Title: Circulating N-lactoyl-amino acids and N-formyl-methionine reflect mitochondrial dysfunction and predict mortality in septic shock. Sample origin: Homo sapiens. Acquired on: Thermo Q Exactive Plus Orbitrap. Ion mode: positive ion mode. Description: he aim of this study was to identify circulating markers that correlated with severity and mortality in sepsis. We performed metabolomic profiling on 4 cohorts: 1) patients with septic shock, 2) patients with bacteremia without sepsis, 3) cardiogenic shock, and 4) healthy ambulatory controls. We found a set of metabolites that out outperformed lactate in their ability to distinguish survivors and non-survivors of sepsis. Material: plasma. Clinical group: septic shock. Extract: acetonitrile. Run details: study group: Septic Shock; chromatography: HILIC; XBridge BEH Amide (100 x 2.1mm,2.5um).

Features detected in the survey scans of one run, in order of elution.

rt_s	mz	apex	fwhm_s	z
208	164.092	1.1e5	16	-
208	152.057	9.3e4	5	-
209	125.163	3.3e5	6	-
209	127.039	9.3e4	8	-
210	479.157	7.6e5	8	1
210	98.071	2.7e5	8	-
210	665.245	2.6e5	7	1
210	211.117	2.4e5	7	-
210	224.128	2.2e5	13	-
210	127.073	1.5e5	8	-
210	128.143	1.1e5	7	-
210	145.049	8.8e4	6	-
211	507.189	6.7e5	9	1
211	377.145	5.3e5	7	1
211	143.081	4.9e5	9	-
211	603.292	4.1e5	6	1
211	206.102	2.8e5	11	-
211	621.303	2.3e5	6	-
211	163.060	2.0e5	8	-
211	228.032	1.9e5	14	-
211	120.081	1.7e5	15	-
211	280.109	1.4e5	20	-
211	188.092	1.4e5	14	-
211	340.130	1.2e5	12	-
211	201.046	1.2e5	14	-
211	360.128	1.1e5	11	-
211	303.085	1.1e5	12	-
211	199.082	8.2e4	5	-
213	133.032	3.2e5	9	-
213	584.258	2.0e5	6	-
213	99.055	1.8e5	191	-
213	459.288	1.6e5	6	-
213	310.120	1.1e5	15	-
213	581.308	1.0e5	7	-
213	484.362	1.0e5	9	-
213	581.239	9.6e4	9	-
214	312.172	1.4e6	5	1
214	324.135	1.1e6	12	1
214	312.136	7.7e5	8	-
214	137.081	5.6e5	5	-
214	206.045	2.8e5	8	-
214	142.123	2.5e5	6	-
214	326.151	1.7e5	12	-
214	579.292	1.5e5	5	-
214	607.347	1.5e5	7	-
214	102.128	1.4e5	7	-
214	369.904	1.4e5	7	-
214	370.373	1.2e5	7	-
214	150.058	1.2e5	14	-
214	433.330	9.0e4	7	-
214	84.081	8.4e4	8	-
215	159.076	9.5e5	11	1
215	298.114	7.2e5	8	-
215	295.122	5.9e5	6	-
215	228.066	5.9e5	13	1
215	328.130	5.8e5	13	1
215	150.112	5.6e5	6	-
215	240.159	3.3e5	6	-
215	192.069	3.1e5	12	-
215	163.066	2.9e5	8	-
215	154.072	2.7e5	9	-
215	140.082	2.6e5	6	-
215	442.154	2.0e5	18	-
215	92.533	1.9e5	13	-
215	626.389	1.8e5	8	1
215	268.109	1.8e5	18	-
215	151.066	1.7e5	12	-
215	609.363	1.6e5	9	-
215	232.043	1.5e5	19	-
215	165.082	1.5e5	9	-
215	139.066	1.4e5	13	-
215	99.044	1.2e5	25	-
215	148.055	1.2e5	12	-
215	271.165	1.2e5	16	-
215	393.126	1.1e5	6	-
215	550.062	1.1e5	23	-
215	177.127	1.1e5	9	-
215	267.114	1.0e5	6	-
215	294.125	9.8e4	14	-
215	556.053	9.7e4	19	-
215	110.071	8.3e4	13	-
216	229.191	5.0e5	6	-
216	91.054	4.4e5	9	-
216	368.125	3.8e5	8	-
216	244.093	2.2e5	8	-
216	133.043	2.1e5	7	-
216	263.130	1.9e5	7	-
216	495.062	1.9e5	18	-
216	252.114	1.3e5	6	-
216	95.024	9.4e4	8	-
216	191.098	8.7e4	5	-
216	117.066	8.2e4	9	-
217	169.133	8.1e5	7	-
217	83.049	7.7e5	9	-
217	119.070	7.6e5	8	-
217	458.347	5.9e5	6	1
217	346.085	4.9e5	7	-
217	281.140	4.9e5	8	-
217	144.065	4.8e5	18	-
217	369.131	3.1e5	20	-
217	197.128	2.2e5	8	-
217	432.157	2.2e5	14	-
217	303.100	1.7e5	6	-
217	431.257	1.7e5	5	-
217	334.092	1.3e5	16	-
217	318.173	1.1e5	9	-
217	280.144	9.2e4	5	-
219	226.107	1.4e6	6	1
219	254.102	1.2e6	6	-
219	391.053	7.4e5	19	-
219	478.197	6.5e5	9	1
219	225.123	6.1e5	6	-
219	446.172	6.0e5	6	1
219	404.191	5.8e5	7	-
219	297.144	4.0e5	6	-
219	547.304	3.8e5	5	-
219	414.300	3.5e5	6	-
219	343.095	2.7e5	5	-
219	343.041	2.5e5	5	-
219	208.097	2.4e5	5	-
219	244.131	2.4e5	7	-
219	241.054	2.3e5	9	-
219	223.044	1.9e5	14	-
219	432.311	1.7e5	5	-
219	146.060	1.7e5	25	-
219	354.175	1.7e5	8	-
219	257.085	1.4e5	7	-
219	192.065	1.3e5	11	-
219	167.091	1.2e5	9	-
219	128.045	1.2e5	13	-
219	251.114	9.3e4	7	-
219	142.061	9.2e4	21	-
219	234.041	8.4e4	9	-
219	295.129	8.1e4	5	-
220	446.053	1.4e6	19	-
220	336.053	1.1e6	18	-
220	444.056	1.1e6	19	-
220	448.050	9.5e5	19	-
220	150.091	9.4e5	6	-
220	301.139	8.0e5	10	1
220	342.044	7.9e5	19	-
220	179.040	7.1e5	18	-
220	177.043	6.8e5	18	-
220	499.056	6.4e5	15	-
220	285.047	5.9e5	19	-
220	147.065	5.6e5	9	-
220	171.076	5.5e5	7	-
220	497.059	5.5e5	15	-
220	83.060	5.1e5	9	-
220	95.013	4.5e5	6	-
220	442.059	4.3e5	18	-
220	395.047	3.9e5	19	-
220	283.050	3.9e5	15	-
220	101.071	3.8e5	6	-
220	450.047	3.7e5	18	-
220	287.044	3.5e5	18	-
220	707.075	3.0e5	19	-
220	552.058	3.0e5	12	-
220	111.044	2.9e5	12	-
220	127.050	2.8e5	10	-
220	525.269	2.7e5	5	-
220	503.050	2.7e5	14	-
220	705.840	2.6e5	8	-
220	107.049	2.5e5	10	-
220	554.056	2.2e5	15	1
220	344.041	2.1e5	16	-
220	102.055	2.1e5	10	-
220	148.043	2.0e5	6	-
220	216.069	2.0e5	4	-
220	181.038	2.0e5	18	-
220	97.065	1.7e5	13	-
220	339.047	1.6e5	14	-
220	397.044	1.6e5	19	-
220	660.063	1.3e5	15	-
220	207.113	1.3e5	8	-
220	79.228	1.2e5	16	-
220	230.046	1.0e5	18	-
220	90.055	9.3e4	13	-
220	452.045	9.2e4	16	-
221	170.045	9.1e5	6	-
221	393.050	8.4e5	16	-
221	719.057	8.0e5	13	-
221	168.102	7.9e5	6	-
221	126.022	7.5e5	7	-
221	501.053	6.3e5	13	-
221	404.101	5.7e5	7	-
221	134.060	4.8e5	6	-
221	275.185	4.3e5	6	-
221	323.171	4.2e5	15	-
221	332.242	4.1e5	9	-
221	389.055	3.5e5	18	-
221	219.113	3.4e5	7	-
221	304.129	3.3e5	6	-
221	205.065	3.1e5	7	-
221	319.129	3.0e5	7	-
221	76.039	2.8e5	10	-
221	378.177	2.7e5	12	-
221	92.057	2.6e5	5	-
221	721.054	2.3e5	14	-
221	152.034	1.8e5	5	-
221	183.065	1.7e5	10	-
221	302.102	1.7e5	12	-
221	98.060	1.6e5	14	-
221	289.041	1.6e5	12	-
221	257.174	1.4e5	5	-
221	607.058	1.4e5	13	-
221	121.101	1.2e5	12	-
221	605.062	1.2e5	22	-
221	211.133	1.1e5	15	-
221	195.065	1.1e5	14	-
221	307.129	1.0e5	8	-
221	300.134	1.0e5	36	-
221	79.450	1.0e5	16	-
221	447.051	1.0e5	11	-
221	874.073	8.9e4	14	-
221	137.060	8.6e4	20	-
222	312.078	1.0e6	6	-
222	311.070	9.0e5	6	-
222	227.048	7.8e5	6	-
222	253.064	6.7e5	6	-
222	184.043	5.9e5	6	-
222	157.061	5.7e5	5	-
222	217.107	5.5e5	6	-
222	183.034	5.3e5	6	-
222	182.026	4.7e5	6	-
222	167.107	3.8e5	7	-
222	178.086	3.5e5	6	-
222	471.176	3.5e5	6	-
222	160.097	3.3e5	7	-
222	198.043	3.2e5	7	-
222	78.270	3.2e5	6	-
222	239.164	3.2e5	6	-
222	235.118	3.0e5	5	-
222	124.039	2.8e5	13	-
222	108.044	2.6e5	6	-
222	235.108	2.5e5	5	-
222	194.027	2.5e5	5	-
222	96.044	2.3e5	8	-
222	121.011	2.2e5	5	-
222	221.154	2.1e5	7	-
222	523.253	2.1e5	6	-
222	72.081	1.9e5	6	-
222	229.064	1.9e5	5	-
222	164.037	1.8e5	9	-
222	175.112	1.7e5	5	-
222	223.054	1.7e5	13	-
222	335.124	1.7e5	5	-
222	165.055	1.5e5	9	-
222	149.096	1.5e5	10	-
222	185.117	1.5e5	12	-
222	614.316	1.3e5	6	-
222	190.032	1.3e5	5	-
222	123.117	1.2e5	7	-
222	317.123	1.2e5	5	-
222	303.232	1.2e5	7	-
222	280.155	1.1e5	10	-
222	158.081	1.0e5	22	-
222	173.081	1.0e5	5	-
222	145.032	9.9e4	7	-
222	352.160	9.7e4	6	-
222	180.102	8.3e4	23	-
222	197.081	8.1e4	11	-
223	170.117	1.0e6	5	-
223	301.118	9.2e5	13	1
223	100.051	7.9e5	9	-
223	271.154	7.9e5	6	-
223	386.136	7.6e5	5	-
223	235.133	6.3e5	6	-
223	289.164	5.3e5	6	-
223	198.076	4.5e5	6	-
223	462.285	4.2e5	6	-
223	204.087	3.8e5	7	-
223	203.048	3.7e5	5	-
223	447.092	3.6e5	6	-
223	240.102	3.5e5	8	-
223	253.143	3.3e5	6	-
223	190.107	2.8e5	5	-
223	162.022	2.7e5	6	-
223	168.065	2.7e5	7	-
223	188.128	2.7e5	5	-
223	299.070	2.3e5	6	-
223	244.100	2.1e5	7	-
223	186.076	2.1e5	7	-
223	554.144	2.0e5	8	-
223	155.056	1.9e5	5	-
223	157.086	1.8e5	6	-
223	153.091	1.8e5	6	-
223	153.055	1.6e5	7	-
223	172.097	1.5e5	8	-
223	169.122	1.4e5	8	-
223	171.101	1.4e5	5	-
223	81.070	1.3e5	14	-
223	105.070	1.3e5	14	-
223	141.066	1.2e5	16	-
223	195.138	1.1e5	15	-
223	133.052	1.1e5	5	-
223	296.149	9.7e4	6	-
223	596.250	9.1e4	7	-
223	327.064	8.9e4	32	-
223	329.127	8.8e4	9	-
223	300.143	8.0e4	12	-
224	266.140	1.2e6	6	1
224	88.087	1.2e6	7	-
224	169.061	1.1e6	8	-
224	244.064	9.3e5	5	-
224	255.098	8.9e5	6	-
224	266.115	8.0e5	9	-
224	426.144	7.9e5	8	1
224	182.048	7.6e5	5	-
224	423.140	6.0e5	6	1
224	262.111	5.0e5	7	-
224	206.085	4.8e5	5	-
224	74.096	4.6e5	12	-
224	269.159	4.3e5	6	-
224	170.970	3.8e5	7	-
224	363.238	3.6e5	7	-
224	113.060	3.5e5	5	-
224	188.074	2.9e5	5	-
224	265.144	2.8e5	10	-
224	252.134	2.7e5	6	-
224	165.115	2.6e5	9	-
224	351.040	2.5e5	7	-
224	409.071	2.5e5	5	-
224	153.041	2.3e5	9	-
224	209.103	2.2e5	9	-
224	258.170	2.0e5	8	-
224	345.227	2.0e5	5	-
224	205.033	1.9e5	15	-
224	201.076	1.9e5	13	-
224	218.085	1.9e5	6	-
224	229.098	1.9e5	15	-
224	183.069	1.7e5	9	-
224	81.033	1.5e5	13	-
224	123.055	1.5e5	9	-
224	337.062	1.5e5	11	-
224	283.154	1.3e5	7	-
224	344.189	1.2e5	25	-
224	144.982	1.2e5	26	-
224	117.055	9.7e4	16	-
224	410.148	8.0e4	6	-
224	145.067	7.9e4	12	-
225	258.081	9.1e5	6	-
225	403.226	3.6e5	6	-
225	340.196	3.0e5	6	-
225	339.154	2.9e5	76	-
225	257.085	2.3e5	5	-
225	331.226	2.1e5	5	-
225	139.050	2.0e5	11	-
225	228.105	1.9e5	9	-
225	160.133	1.9e5	9	-
225	491.166	1.0e5	9	-
225	285.144	9.5e4	9	-
227	390.146	1.4e6	8	1
227	167.027	7.5e5	6	-
227	181.043	6.0e5	7	-
227	454.316	5.9e5	6	1
227	261.097	3.6e5	16	-
227	229.155	3.3e5	9	-
227	326.080	2.4e5	6	-
227	269.150	2.4e5	9	-
227	219.138	2.3e5	7	-
227	263.037	1.9e5	7	-
227	448.305	1.3e5	5	-
227	498.270	1.1e5	13	-
227	494.332	1.1e5	5	-
227	252.125	1.1e5	8	-
227	440.167	1.0e5	6	-
228	347.170	1.1e6	5	1
228	153.127	1.0e6	6	-
228	135.117	9.0e5	7	-
228	311.149	7.8e5	6	1
228	336.070	7.4e5	11	-
228	124.087	6.7e5	50	-
228	272.070	5.3e5	11	-
228	107.086	5.1e5	7	-
228	254.220	4.8e5	7	-
228	329.159	3.4e5	6	-
228	633.255	3.3e5	7	1
228	290.178	3.3e5	7	-
228	286.140	3.3e5	7	-
228	466.316	3.2e5	8	-
228	85.028	3.0e5	8	-
228	237.148	2.9e5	9	-
228	393.223	2.6e5	8	-
228	312.172	2.5e5	8	-
228	159.063	2.0e5	7	-
228	325.103	1.9e5	8	-
228	150.113	1.9e5	5	-
228	128.107	1.8e5	12	-
228	82.945	1.8e5	16	-
228	558.186	1.8e5	5	-
228	95.086	1.7e5	14	-
228	93.070	1.6e5	11	-
228	256.224	1.6e5	6	-
228	270.154	1.4e5	13	-
228	253.128	1.2e5	13	-
228	430.295	1.2e5	12	-
228	96.922	1.2e5	16	-
228	137.133	1.1e5	5	-
228	270.135	1.1e5	7	-
